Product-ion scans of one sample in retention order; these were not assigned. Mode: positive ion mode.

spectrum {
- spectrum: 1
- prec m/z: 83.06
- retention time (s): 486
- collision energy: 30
mz	I
69.515	24
83.061	100
}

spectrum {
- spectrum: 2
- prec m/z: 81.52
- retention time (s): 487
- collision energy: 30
mz	I
56.966	100
71.030	54
}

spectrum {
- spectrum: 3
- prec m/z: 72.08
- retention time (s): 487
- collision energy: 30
mz	I
55.055	71
57.058	24
72.082	100
}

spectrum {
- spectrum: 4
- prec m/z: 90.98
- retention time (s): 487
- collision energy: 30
mz	I
56.966	100
88.024	7
}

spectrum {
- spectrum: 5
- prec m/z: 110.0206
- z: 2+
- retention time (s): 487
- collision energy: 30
mz	I
72.938	4
76.516	7
85.521	5
87.005	100
87.506	6
88.024	6
96.010	34
97.010	6
113.965	27
131.975	17
}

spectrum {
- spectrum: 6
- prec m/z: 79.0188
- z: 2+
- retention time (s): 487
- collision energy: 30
mz	I
54.561	6
56.966	100
60.045	72
61.041	15
67.511	14
69.580	7
76.516	46
82.600	7
95.616	6
138.337	7
140.395	6
}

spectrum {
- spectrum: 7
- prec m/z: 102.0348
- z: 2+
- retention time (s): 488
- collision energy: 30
mz	I
56.966	100
58.505	7
59.061	7
60.045	18
67.511	35
76.516	35
79.019	27
85.521	6
88.024	48
97.029	6
}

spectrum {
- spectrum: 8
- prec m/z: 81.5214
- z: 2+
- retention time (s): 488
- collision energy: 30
mz	I
56.786	11
56.966	100
71.030	29
76.516	52
88.476	11
94.596	12
95.690	12
132.644	13
}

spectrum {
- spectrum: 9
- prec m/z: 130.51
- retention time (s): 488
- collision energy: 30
mz	I
87.005	100
88.005	22
88.024	22
96.010	23
97.010	37
97.029	14
106.015	4
113.964	11
}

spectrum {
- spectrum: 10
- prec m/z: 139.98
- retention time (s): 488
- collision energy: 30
mz	I
56.966	30
74.097	100
98.985	89
99.056	4
114.089	16
116.966	45
116.995	6
139.982	23
}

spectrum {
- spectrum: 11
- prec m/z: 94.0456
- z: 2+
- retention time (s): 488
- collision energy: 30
mz	I
59.522	14
68.527	12
71.030	100
71.531	16
72.029	10
80.035	59
80.536	9
81.034	6
82.538	8
100.025	4
}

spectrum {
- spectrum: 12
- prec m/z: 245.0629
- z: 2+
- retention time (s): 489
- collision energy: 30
mz	I
65.500	11
80.206	10
81.038	10
86.097	60
145.029	25
161.013	16
176.972	22
177.054	100
178.198	11
185.012	13
194.983	43
207.100	10
251.656	11
267.036	14
285.049	16
383.237	12
408.288	12
}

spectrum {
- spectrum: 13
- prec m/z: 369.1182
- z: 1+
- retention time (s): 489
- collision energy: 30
mz	I
145.029	25
162.056	10
177.055	100
178.059	7
}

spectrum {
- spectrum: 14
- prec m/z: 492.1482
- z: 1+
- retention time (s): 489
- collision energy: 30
mz	I
198.053	1
317.085	3
360.106	16
361.109	2
492.150	100
}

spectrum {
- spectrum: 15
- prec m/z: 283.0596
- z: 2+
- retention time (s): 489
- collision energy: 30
mz	I
81.034	10
85.029	12
90.949	5
108.959	5
109.029	11
130.065	100
131.069	9
146.974	6
162.969	5
176.071	36
177.075	5
186.969	5
188.984	5
196.525	17
204.980	20
248.001	7
253.002	5
288.033	5
}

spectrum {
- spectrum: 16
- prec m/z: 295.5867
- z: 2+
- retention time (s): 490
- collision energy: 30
mz	I
81.034	7
85.029	6
97.029	6
109.029	9
130.065	60
131.069	7
132.081	18
146.997	7
158.061	4
167.028	38
167.531	6
170.997	6
173.534	5
176.034	29
176.071	52
177.008	5
177.075	5
182.540	4
188.539	58
189.008	27
189.041	12
197.544	100
198.046	19
206.550	20
207.018	7
209.053	9
215.555	6
219.018	7
237.028	13
254.561	17
263.566	12
268.050	4
273.029	5
394.081	5
}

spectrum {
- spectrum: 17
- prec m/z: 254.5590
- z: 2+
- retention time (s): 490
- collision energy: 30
mz	I
50.266	22
65.750	24
65.884	21
66.262	22
66.487	20
66.737	20
78.070	23
92.100	38
98.761	30
130.065	100
132.142	24
156.009	20
176.071	85
213.925	28
224.280	23
230.956	40
247.440	21
286.175	30
351.805	23
}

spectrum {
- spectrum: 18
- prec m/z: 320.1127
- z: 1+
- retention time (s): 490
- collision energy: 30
mz	I
81.034	6
99.045	8
130.065	100
131.069	7
176.071	16
}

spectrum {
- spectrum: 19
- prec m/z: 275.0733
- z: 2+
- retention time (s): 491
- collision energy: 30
mz	I
81.034	10
85.029	7
98.976	8
109.029	13
110.976	9
116.987	6
128.986	6
130.065	79
131.069	7
132.082	24
146.997	7
158.061	6
167.028	27
170.996	10
176.034	33
176.071	60
177.075	5
188.539	49
189.008	31
189.041	8
197.545	100
198.046	21
206.551	21
215.555	7
219.018	11
237.029	11
250.040	7
254.561	7
268.051	8
}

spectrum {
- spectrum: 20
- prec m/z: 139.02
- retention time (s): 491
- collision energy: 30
mz	I
56.966	64
74.097	69
98.985	100
114.089	14
116.967	36
116.995	6
}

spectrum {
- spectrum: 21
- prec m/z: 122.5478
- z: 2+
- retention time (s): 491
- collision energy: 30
mz	I
56.966	37
58.505	5
67.511	15
70.013	6
76.516	16
79.019	60
88.024	100
88.526	4
97.029	9
}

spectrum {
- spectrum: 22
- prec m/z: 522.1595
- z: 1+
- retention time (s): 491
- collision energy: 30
mz	I
185.042	1
347.097	3
360.106	5
361.111	1
522.160	100
}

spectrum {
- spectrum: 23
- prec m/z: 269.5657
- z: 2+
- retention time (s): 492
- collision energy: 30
mz	I
130.066	100
131.069	5
132.082	20
158.060	4
176.072	5
177.008	5
191.039	14
197.545	9
200.044	10
206.550	17
237.029	12
255.041	13
260.561	9
279.041	5
305.055	5
}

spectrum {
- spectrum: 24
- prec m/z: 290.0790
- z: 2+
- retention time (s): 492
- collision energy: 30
mz	I
130.065	100
131.069	12
132.081	36
158.061	6
176.071	11
177.008	5
182.033	9
188.539	5
191.039	29
197.544	5
200.045	18
219.017	7
237.028	12
255.039	11
260.561	29
261.062	8
269.564	23
270.068	9
278.570	7
279.039	11
287.044	7
305.054	8
381.072	9
399.082	7
}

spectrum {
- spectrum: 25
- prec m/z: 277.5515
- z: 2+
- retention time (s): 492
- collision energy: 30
mz	I
56.564	5
71.535	5
84.960	8
110.666	5
118.297	5
130.065	100
147.440	5
151.908	5
176.071	11
212.946	29
213.922	32
230.957	87
244.676	7
248.968	12
298.017	8
492.084	6
}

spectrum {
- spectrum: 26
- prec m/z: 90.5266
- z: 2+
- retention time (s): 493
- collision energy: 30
mz	I
56.966	100
67.511	21
76.516	48
79.019	12
85.521	12
88.024	15
}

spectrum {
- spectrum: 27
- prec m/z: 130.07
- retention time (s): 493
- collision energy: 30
mz	I
87.005	100
96.010	20
113.964	10
}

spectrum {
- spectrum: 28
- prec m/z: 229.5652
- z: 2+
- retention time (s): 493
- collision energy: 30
mz	I
81.034	4
130.065	100
131.069	10
143.002	4
158.060	23
161.012	10
176.071	25
177.007	6
179.534	5
188.539	18
197.544	51
198.045	11
201.007	8
206.550	72
207.052	17
218.058	4
219.018	10
237.028	27
255.039	39
268.049	6
}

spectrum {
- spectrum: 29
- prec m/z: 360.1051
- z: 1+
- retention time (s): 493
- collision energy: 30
mz	I
66.890	1
130.066	3
136.116	2
260.967	1
360.105	100
}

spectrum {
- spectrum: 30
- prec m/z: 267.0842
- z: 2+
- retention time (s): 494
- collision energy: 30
mz	I
52.698	9
59.826	8
64.697	10
99.986	9
105.034	11
112.393	9
123.012	10
130.065	61
176.071	45
180.551	100
181.052	13
185.029	14
189.556	80
190.057	21
190.555	13
220.906	23
288.983	11
}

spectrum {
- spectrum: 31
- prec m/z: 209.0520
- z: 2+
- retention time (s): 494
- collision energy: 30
mz	I
84.960	100
102.971	29
120.981	16
125.986	16
130.065	7
143.997	44
162.007	10
}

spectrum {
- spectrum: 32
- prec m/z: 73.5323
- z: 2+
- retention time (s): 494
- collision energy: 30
mz	I
53.110	7
56.050	100
56.058	71
57.034	58
57.071	33
58.061	7
58.066	10
65.779	6
75.045	8
84.081	7
92.099	7
102.434	8
103.936	6
135.879	6
}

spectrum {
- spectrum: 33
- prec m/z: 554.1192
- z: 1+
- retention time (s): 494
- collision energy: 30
mz	I
130.066	6
250.041	5
268.051	17
292.047	14
316.049	14
376.070	23
394.082	100
395.089	8
412.090	8
}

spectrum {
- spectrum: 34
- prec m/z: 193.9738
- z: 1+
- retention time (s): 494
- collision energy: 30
mz	I
58.066	14
107.960	17
109.959	14
118.954	11
129.021	8
129.979	20
130.016	34
135.044	51
141.971	35
142.979	51
143.975	14
145.028	19
148.027	34
155.975	16
169.974	16
170.973	100
177.055	47
}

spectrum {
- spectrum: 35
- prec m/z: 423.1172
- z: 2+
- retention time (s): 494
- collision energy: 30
mz	I
61.632	5
73.029	5
81.092	4
86.517	5
109.028	7
130.065	100
132.081	8
159.062	5
176.071	19
197.544	10
205.555	4
250.039	17
268.049	20
269.564	9
273.930	5
276.069	5
276.210	5
292.050	8
306.067	6
316.049	19
359.462	5
394.082	23
}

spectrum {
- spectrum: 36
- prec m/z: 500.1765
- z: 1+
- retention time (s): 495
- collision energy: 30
mz	I
130.065	100
131.069	5
172.076	11
176.071	7
}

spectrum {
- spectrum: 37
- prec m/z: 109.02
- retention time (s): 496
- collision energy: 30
mz	I
77.999	4
86.007	8
87.005	100
96.010	30
}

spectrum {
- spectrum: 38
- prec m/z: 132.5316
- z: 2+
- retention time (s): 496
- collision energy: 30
mz	I
56.966	24
60.045	10
67.511	9
72.938	6
76.516	56
77.014	15
79.019	8
85.521	46
86.019	9
86.097	5
88.005	65
88.024	69
88.521	17
89.003	44
90.001	4
97.010	98
97.029	45
97.512	7
97.527	9
98.008	100
98.509	6
99.007	10
99.513	29
99.531	7
100.511	27
106.015	13
107.013	10
108.518	13
109.516	10
115.965	8
116.972	5
117.960	8
118.968	5
122.020	5
135.970	10
138.981	6
}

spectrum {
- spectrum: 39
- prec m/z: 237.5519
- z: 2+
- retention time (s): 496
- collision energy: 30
mz	I
50.015	6
61.462	6
63.850	7
74.104	6
82.153	8
86.862	7
109.508	6
130.065	100
164.791	6
172.953	47
172.977	41
178.051	11
190.964	25
190.987	7
195.969	11
241.434	8
253.001	40
327.166	7
}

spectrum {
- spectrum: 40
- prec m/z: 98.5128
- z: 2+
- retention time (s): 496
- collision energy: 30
mz	I
56.966	46
57.046	100
72.045	4
76.516	22
85.521	11
87.005	34
88.024	12
96.010	9
113.964	15
116.996	8
131.975	16
}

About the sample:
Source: Zea mays
MS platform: Thermo Q Exactive Orbitrap
Time: 16 days after pollination
Method: positive mode
Material: Maize kernel
Treatment: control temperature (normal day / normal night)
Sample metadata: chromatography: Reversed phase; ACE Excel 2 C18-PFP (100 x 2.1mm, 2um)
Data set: 2014 Biotron Experiment Metabolites
